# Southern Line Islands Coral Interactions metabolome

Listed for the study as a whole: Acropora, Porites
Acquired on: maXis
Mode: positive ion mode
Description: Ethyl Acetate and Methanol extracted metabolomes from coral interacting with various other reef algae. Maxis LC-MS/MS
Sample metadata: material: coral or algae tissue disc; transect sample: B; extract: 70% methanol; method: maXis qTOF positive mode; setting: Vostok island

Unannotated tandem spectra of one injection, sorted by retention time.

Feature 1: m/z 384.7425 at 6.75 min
138.0601 (378), 181.1202 (505), 184.0729 (401), 245.0809 (465), 261.1555 (383), 271.1305 (999), 273.1421 (418), 277.1723 (424), 278.1867 (418), 296.0559 (441)

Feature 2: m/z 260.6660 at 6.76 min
104.1052 (999), 112.9887 (514), 136.9312 (491), 162.9470 (941), 180.9546 (476), 184.0735 (820), 192.9583 (444), 210.9674 (341), 228.9809 (495), 258.2778 (447)

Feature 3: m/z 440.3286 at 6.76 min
91.0572 (210), 98.9830 (223), 104.1083 (409), 138.9616 (384), 141.9929 (215), 170.1980 (219), 266.2827 (999), 284.2874 (318), 289.1833 (215), 317.0965 (239)

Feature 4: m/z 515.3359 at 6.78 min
66.8863 (376), 104.1068 (999), 123.1136 (530), 132.0989 (370), 184.0720 (506), 222.9958 (327), 245.2268 (629), 278.1384 (333), 337.2658 (345), 461.2531 (333)

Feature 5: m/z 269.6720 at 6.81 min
104.1054 (652), 105.0668 (452), 119.0903 (469), 131.0807 (426), 136.9327 (478), 145.1003 (443), 192.9563 (999), 207.9548 (495), 237.9818 (695), 261.1525 (426)

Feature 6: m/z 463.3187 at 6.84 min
97.0247 (500), 129.0746 (489), 168.0780 (999), 243.9824 (500), 292.1160 (519), 305.2484 (519), 315.1601 (540), 356.0347 (529), 387.2142 (759), 415.3304 (540)

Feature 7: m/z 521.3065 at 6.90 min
106.0639 (45), 236.1471 (41), 252.1861 (31), 270.3145 (112), 271.1297 (999), 271.3150 (67), 272.1335 (181), 272.3231 (41), 273.1451 (324), 274.1478 (67)

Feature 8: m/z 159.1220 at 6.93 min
93.0664 (325), 105.0659 (450), 115.0513 (631), 116.0560 (462), 118.0756 (319), 128.0616 (618), 129.0676 (999), 131.0846 (443), 144.0879 (306), 155.0609 (443)

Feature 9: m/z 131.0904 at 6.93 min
91.0536 (247), 96.1346 (153), 103.0559 (194), 115.0527 (999), 116.0603 (200), 128.0518 (241), 129.0661 (259)

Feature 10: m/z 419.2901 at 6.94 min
99.0307 (517), 135.1151 (611), 146.9803 (623), 168.1015 (553), 261.1940 (576), 293.1384 (999), 330.1872 (529), 353.2007 (576), 375.1098 (517), 389.2623 (870)

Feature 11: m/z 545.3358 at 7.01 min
270.3105 (224), 271.1272 (999), 272.1317 (331), 273.1451 (261), 293.1711 (342), 297.1432 (771), 297.1820 (694), 298.1483 (272), 298.1853 (259), 341.2971 (138)

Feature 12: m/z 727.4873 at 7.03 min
169.1147 (666), 335.2373 (695), 365.1771 (695), 373.2311 (666), 375.2526 (999), 376.2188 (985), 442.7824 (927), 478.3370 (825), 500.5593 (738), 584.3318 (681)

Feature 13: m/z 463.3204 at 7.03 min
141.0745 (681), 169.0112 (811), 177.1331 (753), 212.1347 (811), 307.1532 (869), 333.1427 (999), 375.2063 (724), 401.2605 (782), 461.2957 (797), 461.5192 (695)

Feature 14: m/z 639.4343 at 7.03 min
233.0795 (537), 327.1197 (518), 328.1375 (518), 333.1420 (660), 363.1765 (716), 363.2155 (547), 365.1390 (999), 365.1940 (961), 413.1062 (641), 637.2828 (556)

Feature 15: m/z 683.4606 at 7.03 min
129.0651 (450), 233.1463 (459), 286.3108 (405), 301.1445 (423), 333.1435 (999), 333.1888 (423), 375.2564 (468), 412.1561 (414), 449.2700 (549), 470.1753 (450)

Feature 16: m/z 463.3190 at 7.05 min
131.0925 (796), 156.0901 (847), 157.0714 (897), 181.1078 (863), 191.0741 (847), 201.0675 (779), 205.0210 (863), 271.1339 (813), 400.9284 (830), 461.3328 (999)

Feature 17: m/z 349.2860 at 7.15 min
118.0847 (152), 123.0796 (319), 139.1097 (144), 147.1110 (142), 179.1423 (999), 193.1627 (180), 205.0462 (158), 227.0987 (158), 283.1068 (139), 293.2130 (193)

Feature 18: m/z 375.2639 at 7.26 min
98.9714 (888), 119.0862 (907), 163.1175 (870), 163.1505 (851), 187.1420 (888), 201.0644 (870), 230.1596 (851), 251.1096 (907), 257.2049 (888), 353.0553 (999)

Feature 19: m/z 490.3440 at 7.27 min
120.9666 (348), 367.3112 (401), 401.1608 (441), 429.2798 (338), 445.2665 (534), 447.2783 (999), 448.2810 (431), 481.2453 (338), 487.3590 (696), 488.3603 (333)

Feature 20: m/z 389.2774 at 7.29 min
111.0865 (692), 117.0636 (576), 119.1098 (640), 176.1082 (999), 180.9652 (551), 216.0982 (538), 235.1439 (551), 282.0894 (628), 387.1860 (794), 387.2839 (576)

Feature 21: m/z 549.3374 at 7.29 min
271.1296 (151), 273.1447 (579), 297.1441 (422), 297.2341 (180), 298.1507 (165), 299.1618 (999), 301.1418 (219), 319.1877 (171), 546.3378 (167), 547.3823 (151)

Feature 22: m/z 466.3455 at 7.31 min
171.0247 (380), 175.0356 (372), 176.9340 (387), 282.0022 (410), 284.1756 (426), 294.3123 (829), 313.3271 (418), 419.1892 (380), 463.3013 (565), 464.3007 (999)

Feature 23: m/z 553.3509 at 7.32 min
223.1493 (469), 273.1437 (853), 277.2130 (414), 300.1609 (463), 301.1378 (743), 302.2061 (743), 303.2156 (524), 305.1759 (487), 469.2748 (591), 551.3464 (999)

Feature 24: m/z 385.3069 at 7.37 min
128.0610 (651), 130.0621 (802), 167.1009 (651), 197.9971 (833), 227.1350 (954), 251.0339 (666), 254.9913 (712), 273.1486 (969), 284.2637 (999), 331.1830 (712)

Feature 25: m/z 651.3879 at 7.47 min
265.2117 (80), 325.1776 (805), 326.1801 (298), 349.1752 (999), 349.2289 (113), 350.1825 (375), 351.1929 (98), 549.1816 (109), 577.2007 (72), 649.3924 (74)

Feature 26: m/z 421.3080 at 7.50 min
131.0870 (593), 142.0764 (406), 147.0370 (415), 149.0932 (449), 206.1681 (432), 241.0102 (415), 255.1122 (423), 403.2807 (931), 419.2695 (999), 419.3063 (440)

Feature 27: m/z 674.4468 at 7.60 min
239.1412 (376), 282.1135 (454), 322.6649 (422), 372.2125 (707), 374.3011 (999), 375.1808 (720), 375.2421 (396), 376.3160 (772), 377.3147 (655), 417.3692 (402)

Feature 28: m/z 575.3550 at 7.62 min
147.0007 (201), 211.1157 (218), 211.1446 (206), 233.0751 (230), 271.1262 (337), 272.2879 (210), 277.1823 (321), 299.1591 (259), 325.1762 (999), 326.1794 (645)

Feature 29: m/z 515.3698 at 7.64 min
106.0543 (385), 111.0804 (371), 131.0946 (435), 140.1446 (414), 214.9181 (385), 250.9435 (478), 288.3149 (378), 343.2694 (999), 345.2082 (392), 515.3698 (450)

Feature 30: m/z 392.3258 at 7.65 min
119.0818 (438), 129.0665 (392), 149.0265 (661), 201.1321 (407), 216.0927 (453), 262.1780 (538), 263.1774 (622), 274.1141 (392), 276.1916 (999), 286.0180 (407)
